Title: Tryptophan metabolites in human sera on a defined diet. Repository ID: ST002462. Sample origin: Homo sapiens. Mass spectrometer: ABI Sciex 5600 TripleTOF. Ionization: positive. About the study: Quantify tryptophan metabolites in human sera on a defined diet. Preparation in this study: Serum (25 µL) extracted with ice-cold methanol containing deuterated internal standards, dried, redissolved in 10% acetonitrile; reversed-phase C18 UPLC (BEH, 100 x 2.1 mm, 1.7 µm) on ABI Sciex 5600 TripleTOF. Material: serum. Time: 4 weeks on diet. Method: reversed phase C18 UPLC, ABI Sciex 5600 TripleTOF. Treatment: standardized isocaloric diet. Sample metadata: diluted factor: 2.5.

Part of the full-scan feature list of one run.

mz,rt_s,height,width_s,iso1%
122.975,12,7.9e1,28,-
391.330,14,6.4e2,11,-
126.980,14,5.8e2,9,-
132.078,14,4.9e2,11,-
203.075,14,4.9e2,9,-
145.062,14,4.1e2,9,-
94.974,14,3.8e2,9,-
175.994,14,3.7e2,11,-
99.125,14,3.2e2,14,-
383.341,14,2.5e2,14,-
157.112,14,2.2e2,16,-
151.936,14,2.1e2,12,-
114.101,14,2.1e2,9,-
91.061,14,2.0e2,9,-
141.174,14,2.0e2,9,-
135.131,14,1.5e2,18,-
260.968,14,1.4e2,16,-
147.965,14,1.0e2,28,-
102.021,14,8.7e1,30,-
271.295,19,1.3e2,34,-
154.102,19,9.5e1,30,-
282.310,19,7.2e1,16,-
273.199,19,6.0e1,16,-
253.982,21,7.8e1,25,-
125.108,23,4.8e1,18,-
68.998,23,2.5e1,21,-
297.292,25,1.4e2,18,-
191.954,25,1.4e2,16,-
197.928,25,1.4e2,11,-
153.108,25,1.3e2,14,-
193.142,25,1.2e2,21,-
392.337,25,1.1e2,11,-
156.115,25,1.0e2,16,-
141.177,25,1.0e2,21,-
172.993,25,1.0e2,16,-
172.113,25,9.3e1,16,-
202.129,25,8.5e1,25,-
327.117,25,8.0e1,18,-
105.078,25,7.9e1,25,-
131.963,25,7.8e1,14,-
185.003,25,7.7e1,21,-
201.910,25,7.7e1,11,-
90.514,25,7.6e1,16,-
211.133,25,7.4e1,14,-
161.111,25,7.2e1,25,-
131.942,25,7.2e1,25,-
158.018,25,6.0e1,30,-
218.889,25,5.8e1,14,-
141.996,25,5.4e1,25,-
162.071,25,5.0e1,18,-
242.279,25,5.0e1,14,-
257.203,25,4.5e1,16,-
184.983,25,4.3e1,14,-
135.128,25,3.9e1,16,-
81.039,25,3.8e1,21,-
187.001,25,3.5e1,16,-
128.078,28,1.4e2,23,-
170.100,28,9.4e1,16,-
183.126,28,8.1e1,18,-
172.009,28,7.8e1,23,-
140.001,28,7.7e1,25,-
155.124,28,6.2e1,16,-
108.054,28,6.1e1,25,-
175.133,28,5.3e1,21,-
131.998,28,4.8e1,14,-
212.903,28,4.6e1,14,-
168.116,28,3.9e1,14,-
137.143,28,3.3e1,14,-
219.199,30,3.9e2,11,-
187.977,30,2.5e2,7,-
132.079,30,2.4e2,9,-
110.969,30,2.3e2,14,-
223.929,30,1.8e2,14,-
186.133,30,1.6e2,11,-
239.262,30,1.5e2,18,-
102.065,30,1.4e2,11,-
220.204,30,1.3e2,30,-
85.034,30,1.2e2,11,-
139.123,30,1.1e2,18,-
135.058,30,1.1e2,14,-
265.896,30,1.0e2,11,-
237.968,30,9.9e1,9,-
125.978,30,9.6e1,16,-
185.174,30,8.8e1,14,-
80.031,30,8.6e1,14,-
211.164,30,7.8e1,23,-
313.177,30,7.6e1,21,-
172.152,30,7.0e1,16,-
116.938,30,7.0e1,18,-
155.988,30,5.5e1,30,-
119.100,30,5.3e1,16,-
144.079,32,6.5e1,39,-
84.003,32,3.9e1,14,-
230.917,32,3.5e1,14,-
123.090,35,1.0e2,14,-
83.055,35,9.6e1,14,-
172.076,35,7.2e1,30,-
97.107,35,5.7e1,23,-
145.049,37,5.0e2,9,-
56.968,37,4.5e2,9,-
